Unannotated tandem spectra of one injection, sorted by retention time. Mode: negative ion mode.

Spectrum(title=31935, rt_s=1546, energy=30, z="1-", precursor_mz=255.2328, mz=np.array([255.233, 255.204, 255.162, 255.304, 255.287]), intensity=np.array([100, 3, 1, 1, 1]))

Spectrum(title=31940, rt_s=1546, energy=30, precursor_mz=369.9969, mz=np.array([59.014, 61.988, 141.017, 227.975, 206.008, 287.993, 99.008]), intensity=np.array([100, 93, 53, 32, 32, 29, 26]))

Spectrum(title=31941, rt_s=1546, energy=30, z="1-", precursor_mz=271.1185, mz=np.array([61.772, 59.014, 205.883, 148.018]), intensity=np.array([100, 98, 92, 92]))

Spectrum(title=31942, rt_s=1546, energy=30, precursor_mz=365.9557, mz=np.array([283.264, 119.947, 284.268, 59.014, 61.988, 58.982]), intensity=np.array([100, 34, 17, 10, 6, 5]))

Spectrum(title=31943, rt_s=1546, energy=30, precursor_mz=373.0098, mz=np.array([61.988, 127.002, 143.992, 141.017, 123.938, 59.014, 81.892, 53.016, 55.057]), intensity=np.array([100, 72, 42, 41, 20, 19, 19, 18, 18]))

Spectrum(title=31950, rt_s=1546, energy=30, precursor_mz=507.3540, mz=np.array([59.014, 146.966, 196.398, 162.713]), intensity=np.array([100, 26, 21, 20]))

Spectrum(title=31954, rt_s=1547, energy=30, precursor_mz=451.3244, mz=np.array([121.029, 61.988, 146.966, 143.992, 141.017, 244.930]), intensity=np.array([100, 15, 14, 13, 10, 9]))

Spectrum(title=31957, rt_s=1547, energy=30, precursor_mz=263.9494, mz=np.array([76.163, 165.188, 51.095, 87.107, 50.228, 237.892]), intensity=np.array([100, 99, 95, 95, 94, 86]))

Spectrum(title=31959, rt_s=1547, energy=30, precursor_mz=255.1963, mz=np.array([141.129, 190.160]), intensity=np.array([100, 93]))

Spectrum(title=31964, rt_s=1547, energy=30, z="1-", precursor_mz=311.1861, mz=np.array([223.207]), intensity=np.array([100]))

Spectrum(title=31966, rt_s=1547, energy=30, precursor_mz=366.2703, mz=np.array([121.029, 119.947, 284.268, 203.034, 141.017, 256.938, 267.777, 120.119]), intensity=np.array([100, 63, 45, 41, 18, 11, 10, 10]))

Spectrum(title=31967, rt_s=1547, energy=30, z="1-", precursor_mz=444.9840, mz=np.array([116.972, 408.455, 138.165, 305.008]), intensity=np.array([100, 21, 20, 19]))

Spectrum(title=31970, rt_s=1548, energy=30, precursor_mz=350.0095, mz=np.array([121.029, 59.014, 61.989, 206.887]), intensity=np.array([100, 61, 22, 16]))

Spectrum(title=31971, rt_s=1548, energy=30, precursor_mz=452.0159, mz=np.array([121.029, 61.988, 206.008, 143.991, 141.017, 117.855, 249.961]), intensity=np.array([100, 17, 14, 12, 12, 8, 7]))

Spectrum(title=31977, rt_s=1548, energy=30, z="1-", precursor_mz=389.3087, mz=np.array([59.014, 143.991, 61.988]), intensity=np.array([100, 9, 3]))

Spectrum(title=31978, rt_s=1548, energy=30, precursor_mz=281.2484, mz=np.array([281.249, 116.972]), intensity=np.array([100, 11]))

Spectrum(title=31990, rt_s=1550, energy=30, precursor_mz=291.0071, mz=np.array([61.988, 59.014, 127.002, 141.017, 124.056, 167.847]), intensity=np.array([100, 16, 15, 9, 6, 6]))

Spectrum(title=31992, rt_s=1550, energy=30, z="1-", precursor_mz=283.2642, mz=np.array([283.264, 118.969, 119.947]), intensity=np.array([100, 1, 1]))

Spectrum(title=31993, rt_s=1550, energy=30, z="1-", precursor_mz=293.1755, mz=np.array([193.160, 293.178, 249.187, 61.988, 184.837]), intensity=np.array([100, 73, 59, 45, 19]))

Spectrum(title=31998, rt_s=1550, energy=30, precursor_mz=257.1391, mz=np.array([145.032, 148.887, 104.122]), intensity=np.array([100, 93, 84]))

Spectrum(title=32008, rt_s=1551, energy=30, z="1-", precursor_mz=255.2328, mz=np.array([255.233, 255.204, 255.304, 255.162]), intensity=np.array([100, 3, 1, 1]))

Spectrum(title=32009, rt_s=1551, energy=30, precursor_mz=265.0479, mz=np.array([121.029, 135.008, 220.607, 51.694, 75.299, 52.501]), intensity=np.array([100, 11, 10, 10, 9, 9]))

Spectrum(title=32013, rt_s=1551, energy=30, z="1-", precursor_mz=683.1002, mz=np.array([102.014, 619.363, 105.585]), intensity=np.array([100, 100, 86]))

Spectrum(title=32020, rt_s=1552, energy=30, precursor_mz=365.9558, mz=np.array([283.264, 119.947, 284.268, 59.014, 61.988, 305.991, 91.917]), intensity=np.array([100, 31, 20, 17, 8, 6, 6]))

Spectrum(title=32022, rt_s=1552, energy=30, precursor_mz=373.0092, mz=np.array([61.988, 127.001, 141.017, 143.991, 59.014, 67.981, 231.167, 165.985]), intensity=np.array([100, 90, 49, 46, 31, 25, 24, 22]))

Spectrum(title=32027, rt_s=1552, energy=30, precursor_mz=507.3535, mz=np.array([59.014, 178.988, 447.337, 59.967]), intensity=np.array([100, 32, 24, 22]))

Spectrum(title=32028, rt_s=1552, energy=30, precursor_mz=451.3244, mz=np.array([121.030, 61.988, 146.965, 74.908, 57.025, 143.992, 431.795]), intensity=np.array([100, 21, 21, 10, 10, 10, 9]))

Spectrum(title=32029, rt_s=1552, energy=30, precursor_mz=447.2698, mz=np.array([283.264, 118.970, 119.947, 365.266, 354.984, 357.395, 146.965, 59.014]), intensity=np.array([100, 78, 71, 65, 29, 27, 25, 25]))

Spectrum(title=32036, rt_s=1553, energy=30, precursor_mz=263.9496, mz=np.array([66.854, 127.686, 94.957, 93.774, 136.142, 82.327, 89.670, 136.222]), intensity=np.array([100, 89, 88, 84, 79, 77, 77, 76]))

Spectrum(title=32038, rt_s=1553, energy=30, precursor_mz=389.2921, mz=np.array([59.014, 143.991, 61.988]), intensity=np.array([100, 9, 3]))

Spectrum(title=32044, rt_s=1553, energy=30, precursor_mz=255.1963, mz=np.array([127.163]), intensity=np.array([100]))

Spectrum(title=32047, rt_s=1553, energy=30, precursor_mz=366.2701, mz=np.array([121.029, 119.947, 203.033, 284.268, 61.988, 141.017, 56.067]), intensity=np.array([100, 79, 48, 43, 23, 13, 11]))

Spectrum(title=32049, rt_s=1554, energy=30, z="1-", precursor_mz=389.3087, mz=np.array([59.014, 143.991, 61.988]), intensity=np.array([100, 8, 3]))

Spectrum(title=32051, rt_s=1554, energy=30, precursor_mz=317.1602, mz=np.array([59.014, 235.974, 146.967, 317.162, 53.935, 220.813]), intensity=np.array([100, 46, 41, 36, 27, 25]))

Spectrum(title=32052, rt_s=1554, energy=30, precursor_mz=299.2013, mz=np.array([299.200, 217.004, 59.014, 54.892, 239.160, 91.919, 229.199, 154.922]), intensity=np.array([100, 65, 52, 23, 23, 22, 21, 21]))

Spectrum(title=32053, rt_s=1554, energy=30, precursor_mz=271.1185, mz=np.array([59.291, 101.399, 61.630, 67.685, 148.027]), intensity=np.array([100, 94, 90, 89, 85]))

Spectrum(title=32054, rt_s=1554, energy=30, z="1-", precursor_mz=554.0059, mz=np.array([143.991, 61.989, 342.585, 144.713, 120.317, 527.518]), intensity=np.array([100, 22, 18, 15, 15, 14]))

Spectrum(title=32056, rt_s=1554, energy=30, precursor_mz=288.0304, mz=np.array([59.014, 227.973, 203.973, 228.980]), intensity=np.array([100, 16, 15, 4]))

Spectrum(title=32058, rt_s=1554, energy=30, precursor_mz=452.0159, mz=np.array([121.029, 61.988, 206.008, 141.017, 143.992, 268.790, 98.131, 67.883, 171.100]), intensity=np.array([100, 25, 21, 15, 14, 8, 8, 8, 7]))

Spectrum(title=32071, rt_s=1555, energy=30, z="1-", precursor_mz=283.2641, mz=np.array([283.264, 118.969, 119.947]), intensity=np.array([100, 1, 1]))

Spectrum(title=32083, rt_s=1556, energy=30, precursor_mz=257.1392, mz=np.array([116.564, 115.272, 165.205, 125.699, 55.497, 61.637, 80.647, 54.687]), intensity=np.array([100, 92, 90, 82, 79, 78, 77, 75]))

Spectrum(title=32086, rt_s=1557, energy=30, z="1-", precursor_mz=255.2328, mz=np.array([255.233, 255.205, 255.303, 255.162, 255.287]), intensity=np.array([100, 3, 1, 1, 1]))

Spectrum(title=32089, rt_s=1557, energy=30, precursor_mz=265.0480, mz=np.array([121.029, 189.549, 111.375, 86.613]), intensity=np.array([100, 16, 12, 11]))

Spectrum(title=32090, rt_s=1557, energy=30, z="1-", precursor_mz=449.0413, mz=np.array([203.032, 121.029, 141.017, 423.432, 269.283, 203.867]), intensity=np.array([100, 70, 46, 12, 11, 11]))

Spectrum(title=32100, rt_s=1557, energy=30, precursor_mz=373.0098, mz=np.array([61.988, 127.001, 59.014, 141.017, 143.991, 192.050]), intensity=np.array([100, 69, 47, 47, 25, 23]))

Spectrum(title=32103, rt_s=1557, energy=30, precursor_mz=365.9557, mz=np.array([283.264, 119.947, 284.269, 59.014, 143.992, 61.988, 77.087]), intensity=np.array([100, 35, 24, 11, 8, 7, 5]))

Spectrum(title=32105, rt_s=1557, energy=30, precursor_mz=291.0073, mz=np.array([61.988, 127.002, 59.014, 141.018, 220.770, 182.208, 169.845, 119.958]), intensity=np.array([100, 18, 14, 8, 6, 6, 5, 5]))

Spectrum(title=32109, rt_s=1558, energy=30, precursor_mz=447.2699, mz=np.array([283.264, 365.268, 119.947, 118.969, 141.017, 59.014, 105.947, 193.806, 102.107, 405.291, 162.964]), intensity=np.array([100, 54, 51, 43, 33, 23, 21, 21, 19, 19, 17]))

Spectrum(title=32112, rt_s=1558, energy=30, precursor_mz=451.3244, mz=np.array([121.029, 206.008, 146.966, 61.988, 143.992, 141.018, 202.197, 109.881]), intensity=np.array([100, 20, 18, 17, 9, 9, 8, 8]))

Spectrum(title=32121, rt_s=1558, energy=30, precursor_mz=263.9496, mz=np.array([58.883, 175.310, 54.681, 100.585]), intensity=np.array([100, 97, 97, 91]))

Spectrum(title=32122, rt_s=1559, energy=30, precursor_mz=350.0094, mz=np.array([121.029, 59.014, 217.346, 332.255, 85.613]), intensity=np.array([100, 47, 19, 18, 18]))

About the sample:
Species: Caenorhabditis elegans
Instrument: Thermo Orbitrap ID-X Tribrid
Time: day 1 adult
Method: negative mode lipidomics, C18
Material: whole worms (day 1 adults)
Genotype: osm-8(dr170) mutant
Medium: NGM plates with OP50, 51 mM NaCl
Sample: sample source: C.Elegans tissue
Project: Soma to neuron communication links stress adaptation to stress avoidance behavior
